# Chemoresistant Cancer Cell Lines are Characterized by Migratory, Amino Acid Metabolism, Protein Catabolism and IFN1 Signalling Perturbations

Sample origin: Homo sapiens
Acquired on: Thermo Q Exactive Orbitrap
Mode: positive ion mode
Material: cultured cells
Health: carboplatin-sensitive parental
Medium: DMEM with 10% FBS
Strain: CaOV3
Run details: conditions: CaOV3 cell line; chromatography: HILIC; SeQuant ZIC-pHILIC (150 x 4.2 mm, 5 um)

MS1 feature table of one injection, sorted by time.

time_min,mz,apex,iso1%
15.11,315.128,1.2e6,-
15.11,474.923,1.2e6,-
15.11,356.960,1.0e6,-
15.13,147.064,3.5e6,-
15.13,422.874,3.5e6,-
15.13,354.963,3.4e6,-
15.13,147.067,2.7e6,-
15.13,272.978,2.6e6,-
15.13,171.077,2.5e6,-
15.13,147.092,2.4e6,-
15.13,364.782,2.0e6,-
15.13,508.855,1.7e6,-
15.13,170.055,1.4e6,-
15.13,244.202,1.4e6,-
15.13,598.747,1.1e6,-
15.13,590.926,1.1e6,-
15.13,452.029,1.0e6,-
15.14,366.913,6.8e6,-
15.14,148.074,3.5e6,-
15.14,192.138,3.4e6,-
15.14,147.100,2.6e6,-
15.14,480.834,2.5e6,-
15.14,412.922,2.4e6,-
15.14,388.895,1.5e6,-
15.14,414.919,1.2e6,-
15.14,470.881,1.2e6,-
15.14,558.904,1.2e6,-
15.14,600.744,1.2e6,-
15.14,130.067,1.0e6,-
15.14,530.837,9.8e5,-
15.16,328.939,3.2e6,-
15.16,222.889,2.0e6,-
15.16,297.005,1.5e6,-
15.16,448.898,1.4e6,-
15.16,555.933,1.3e6,-
15.16,147.029,1.2e6,-
15.16,472.878,1.2e6,-
15.16,409.316,1.2e6,-
15.16,446.853,1.2e6,-
15.17,424.872,4.3e6,-
15.17,398.325,3.1e6,43
15.17,440.016,2.7e6,-
15.17,146.165,2.3e6,-
15.17,368.910,2.3e6,-
15.17,540.790,2.0e6,-
15.17,426.869,2.0e6,-
15.17,386.898,1.6e6,-
15.17,566.813,1.2e6,-
15.17,538.792,1.0e6,-
15.17,499.972,1.0e6,-
15.19,102.055,3.4e6,-
15.19,360.075,2.5e6,-
15.19,170.043,1.3e6,-
15.19,557.930,9.8e5,-
15.19,615.888,9.6e5,-
15.20,104.071,3.7e6,-
15.20,382.057,3.5e6,-
15.22,251.980,2.9e6,-
15.22,366.827,2.2e6,-
15.22,497.975,1.5e6,-
15.22,472.792,1.4e6,-
15.22,594.748,9.8e5,-
15.23,122.938,4.3e6,-
15.23,253.999,4.3e6,-
15.23,328.853,4.0e6,-
15.23,413.906,1.7e6,-
15.23,164.930,1.5e6,-
15.23,105.988,1.2e6,-
15.23,405.023,1.2e6,-
15.23,462.982,1.1e6,-
15.23,415.903,1.1e6,-
15.23,652.705,9.4e5,-
15.25,311.957,4.4e6,-
15.25,162.076,3.5e6,-
15.25,332.039,2.3e6,-
15.25,319.971,2.1e6,-
15.25,388.809,2.1e6,-
15.25,310.057,2.1e6,-
15.25,418.747,2.0e6,-
15.25,390.853,2.0e6,-
15.25,106.086,1.9e6,-
15.25,592.750,1.6e6,-
15.25,170.154,1.6e6,-
15.25,313.954,1.4e6,-
15.25,426.783,1.4e6,-
15.25,590.753,1.4e6,-
15.25,377.930,1.4e6,-
15.25,650.708,1.3e6,-
15.25,102.128,1.3e6,-
15.25,435.888,1.2e6,-
15.25,212.043,1.2e6,-
15.25,473.862,1.1e6,-
15.25,128.964,1.1e6,-
15.25,471.865,1.1e6,-
15.25,361.059,1.1e6,-
15.25,568.723,1.1e6,-
15.25,427.874,1.1e6,-
15.25,616.776,9.8e5,-
15.25,497.888,9.7e5,-
15.25,439.930,9.7e5,-
15.25,569.475,9.3e5,-
15.26,331.921,4.8e6,-
15.26,362.785,4.6e6,-
15.26,447.838,4.5e6,-
15.26,389.879,4.4e6,-
15.26,445.841,3.7e6,-
15.26,306.823,3.3e6,-
15.26,424.785,3.1e6,-
15.26,448.813,2.9e6,-
15.26,330.850,2.6e6,-
15.26,364.829,2.4e6,-
15.26,386.812,2.1e6,-
15.26,508.769,2.1e6,-
15.26,446.768,2.0e6,-
15.26,566.727,1.9e6,-
15.26,182.893,1.9e6,-
15.26,90.092,1.8e6,-
15.26,565.752,1.7e6,-
15.26,503.800,1.7e6,-
15.26,470.795,1.6e6,-
15.26,402.778,1.4e6,-
15.26,444.770,1.4e6,-
15.26,369.916,1.3e6,-
15.26,383.041,1.3e6,-
15.26,392.851,1.3e6,-
15.26,561.758,1.2e6,-
15.26,319.272,1.2e6,-
15.26,234.025,1.2e6,-
15.26,600.658,1.2e6,-
15.26,510.766,1.1e6,-
15.26,682.642,1.1e6,-
15.26,530.750,1.1e6,-
15.26,333.918,1.1e6,-
15.26,528.753,1.1e6,-
15.26,564.729,1.0e6,-
15.28,387.882,4.9e6,-
15.28,360.788,4.0e6,-
15.28,420.744,3.4e6,-
15.28,344.819,2.6e6,-
15.28,422.742,2.3e6,-
15.28,280.848,2.3e6,-
15.28,482.745,2.2e6,-
15.28,478.702,2.1e6,-
15.28,449.836,2.1e6,-
15.28,422.788,1.9e6,-
15.28,563.755,1.9e6,-
15.28,484.741,1.9e6,-
15.28,338.806,1.9e6,-
15.28,391.877,1.8e6,-
15.28,542.700,1.8e6,-
15.28,480.700,1.7e6,-
15.28,540.703,1.7e6,-
15.28,506.772,1.6e6,-
15.28,480.747,1.3e6,-
15.28,538.706,1.3e6,-
15.28,504.726,1.3e6,-
15.28,624.684,1.2e6,-
15.28,623.710,1.2e6,-
15.28,454.723,1.1e6,-
15.28,826.580,1.1e6,-
15.29,294.816,6.3e6,-
15.29,298.810,5.0e6,-
15.29,354.772,4.0e6,-
15.29,240.852,3.8e6,-
15.29,412.730,3.3e6,-
15.29,414.728,3.3e6,-
15.29,398.762,3.1e6,-
15.29,356.769,3.1e6,-
15.29,340.803,2.8e6,-
15.29,505.797,2.7e6,-
15.29,456.721,2.4e6,-
15.29,352.775,2.4e6,-
15.29,507.794,1.9e6,-
15.29,458.717,1.9e6,-
15.29,400.758,1.8e6,-
15.29,396.765,1.8e6,-
15.29,516.675,1.8e6,-
15.29,574.635,1.8e6,-
15.29,410.734,1.6e6,-
15.29,206.040,1.6e6,-
15.29,621.714,1.6e6,-
15.29,514.679,1.5e6,-
15.29,470.689,1.5e6,-
15.29,472.686,1.5e6,-
15.29,598.661,1.4e6,-
15.29,342.800,1.4e6,-
15.29,632.593,1.2e6,-
15.29,572.637,1.2e6,-
15.29,416.724,1.0e6,-
15.29,358.766,9.5e5,-
15.31,548.611,4.6e6,-
15.31,550.609,3.5e6,-
15.31,782.441,3.2e6,-
15.31,546.615,3.1e6,-
15.31,486.659,2.9e6,-
15.31,608.566,2.9e6,-
15.31,606.570,2.6e6,-
15.31,494.647,2.1e6,-
15.31,610.563,1.8e6,-
15.31,604.572,1.8e6,-
15.31,552.606,1.5e6,-
15.31,786.435,1.4e6,-
15.31,378.729,1.4e6,-
15.31,840.398,1.3e6,-
15.31,666.524,1.1e6,-
15.31,664.528,1.0e6,-
15.31,544.617,1.0e6,-
15.31,630.595,1.0e6,-
15.32,376.732,5.3e6,-
15.32,492.650,5.0e6,-
15.32,772.531,3.9e6,-
15.32,777.487,2.8e6,-
15.32,775.490,2.7e6,-
15.32,436.688,2.6e6,-
15.32,780.445,2.4e6,-
15.32,93.057,2.3e6,-
15.32,784.439,1.9e6,-
15.32,778.446,1.2e6,-
15.32,783.476,1.0e6,-
15.34,318.773,6.2e6,-
15.34,428.700,6.1e6,-
15.34,94.065,5.0e6,-
15.34,142.901,4.2e6,-
15.34,133.076,2.3e6,-
15.34,151.087,2.0e6,-
15.34,776.525,2.0e6,-
15.34,763.580,2.0e6,-
15.34,768.536,1.8e6,-
15.34,781.481,1.8e6,-
15.34,125.047,1.7e6,-
15.34,202.856,1.4e6,-
15.34,320.770,1.2e6,-
15.35,769.573,3.6e6,-
15.35,774.529,3.3e6,-
15.35,260.815,3.1e6,-
15.35,766.614,2.7e6,-
15.35,119.060,1.7e6,-
15.35,773.491,1.5e6,-
15.35,137.088,1.1e6,-
15.35,1273.376,1.0e6,-
15.37,179.933,2.2e6,-
15.38,765.579,4.1e6,-
15.38,753.670,2.4e6,-
15.38,181.930,1.4e6,-
15.40,762.620,5.2e6,-
15.40,767.575,4.8e6,-
15.40,121.975,4.6e6,-
15.40,764.617,4.2e6,-
15.40,770.534,3.2e6,-
15.40,779.483,2.5e6,-
15.40,771.569,2.2e6,-
15.41,757.665,5.2e6,-
15.41,123.972,1.7e6,-
15.41,768.610,1.1e6,-
15.43,760.623,4.5e6,-
15.46,135.003,3.0e6,-
15.46,758.625,2.6e6,-
15.46,761.658,2.4e6,-
15.46,238.045,9.4e5,-
15.48,257.949,2.5e6,-
15.48,178.009,2.4e6,-
15.48,199.991,2.1e6,-
15.48,235.967,1.3e6,-
15.48,315.908,1.0e6,-
15.48,433.822,9.5e5,-
15.49,134.045,1.5e6,-
15.49,763.654,1.1e6,-
15.49,216.063,1.1e6,-
15.49,260.027,1.0e6,-
15.51,755.668,4.5e6,-
15.51,745.758,3.8e6,-
15.51,756.703,2.5e6,-
15.51,133.061,1.9e6,-
15.51,177.025,1.8e6,-
15.51,155.043,9.6e5,-
15.52,759.662,4.2e6,-
15.52,743.760,2.1e6,-
15.54,751.747,2.0e6,-
15.54,758.699,1.1e6,-
15.55,750.712,4.2e6,-
15.55,739.842,2.0e6,-
15.55,746.792,1.8e6,-
15.55,732.888,1.5e6,-
15.55,733.849,1.2e6,-
15.57,752.709,5.2e6,-
15.57,747.754,4.4e6,-
15.57,754.707,4.3e6,-
15.57,742.799,3.6e6,-
15.57,749.751,3.5e6,-
15.57,744.797,2.8e6,-
15.57,748.714,2.4e6,-
15.57,735.847,2.1e6,-
15.57,191.910,1.6e6,-
15.57,741.837,1.2e6,-
15.57,734.886,1.2e6,-
15.58,740.802,3.1e6,-
15.58,738.805,1.7e6,-
15.58,730.890,1.3e6,-
15.60,737.844,2.5e6,-
15.60,193.907,1.6e6,-
15.60,191.029,9.9e5,-
15.66,277.139,5.2e6,13
15.66,299.122,1.1e6,-
15.71,132.077,2.1e6,-
15.71,354.772,2.0e6,-
15.71,420.744,1.7e6,-
15.71,340.803,1.6e6,-
15.71,360.788,1.6e6,-
15.71,424.785,1.3e6,-
15.71,403.817,1.2e6,-
15.71,364.829,1.1e6,-
15.71,364.782,1.1e6,-
15.71,338.077,1.0e6,-
15.72,304.826,5.2e6,-
15.72,302.829,4.5e6,-
15.72,362.785,2.1e6,-
15.72,287.900,1.8e6,-
15.72,229.942,1.6e6,-
15.72,306.823,1.4e6,-
15.72,345.858,1.3e6,-
15.72,343.862,1.3e6,-
15.72,386.812,1.2e6,-
15.72,366.826,1.2e6,-
15.72,342.822,1.2e6,-
15.72,482.745,1.1e6,-
15.72,422.788,1.0e6,-
15.74,244.871,6.2e6,-
15.74,246.868,4.1e6,-
15.74,227.945,3.9e6,-
15.74,203.053,3.7e6,-
15.74,285.903,2.9e6,-
15.74,286.860,2.6e6,-
15.74,395.215,2.6e6,-
15.74,328.853,2.5e6,-
15.74,306.871,1.7e6,-
15.74,330.850,1.7e6,-
15.74,390.854,1.6e6,-
15.74,448.813,1.3e6,-
15.74,410.791,1.1e6,-
15.74,450.810,1.1e6,-
15.74,344.819,1.1e6,-
15.74,388.809,1.1e6,-
15.74,408.793,1.0e6,-
15.75,701.493,6.8e6,43
15.75,249.157,4.8e6,14
15.75,362.241,4.4e6,51
15.75,284.863,4.3e6,-
15.75,188.909,3.0e6,-
15.75,350.835,3.0e6,-
15.75,198.085,2.8e6,-
15.75,332.895,2.2e6,-
15.75,474.836,1.9e6,-
15.75,399.145,1.9e6,-
15.75,352.832,1.8e6,-
15.75,177.962,1.7e6,-
15.75,341.885,1.6e6,-
15.75,412.836,1.4e6,-
15.75,476.833,1.4e6,70
15.75,275.913,1.2e6,-
15.75,248.913,1.2e6,-
15.75,326.127,1.1e6,-
15.75,390.827,1.0e6,-
15.75,558.818,1.0e6,-
15.75,343.882,1.0e6,-
15.75,119.058,9.7e5,-
15.75,642.801,9.4e5,-
15.77,270.895,5.4e6,-
15.77,354.877,4.2e6,-
15.77,120.003,3.6e6,-
15.77,228.902,3.2e6,-
15.77,500.861,3.1e6,-
15.77,294.873,2.8e6,27
15.77,332.869,2.6e6,-
15.77,267.938,2.3e6,-
15.77,398.841,1.8e6,-
15.77,438.860,1.8e6,-
15.77,217.955,1.7e6,-
15.77,272.891,1.6e6,-
15.77,522.842,1.5e6,-
15.77,416.877,1.5e6,-
15.77,199.044,1.4e6,-
15.77,184.980,1.4e6,-
15.77,584.842,1.4e6,-
15.77,502.859,1.2e6,-
15.77,128.939,1.1e6,-
15.77,356.874,1.1e6,-
15.77,606.824,9.5e5,-
15.78,159.077,5.9e6,-
15.78,283.926,2.6e6,-
15.78,323.919,1.8e6,-
15.78,333.909,1.6e6,-
15.78,376.859,1.5e6,-
15.78,207.973,1.5e6,-
15.78,313.937,1.4e6,-
15.78,513.892,1.3e6,-
15.78,389.891,1.1e6,-
15.80,367.908,1.2e6,-
15.81,156.985,2.5e6,-
15.81,455.933,1.9e6,-
15.81,143.049,1.2e6,-
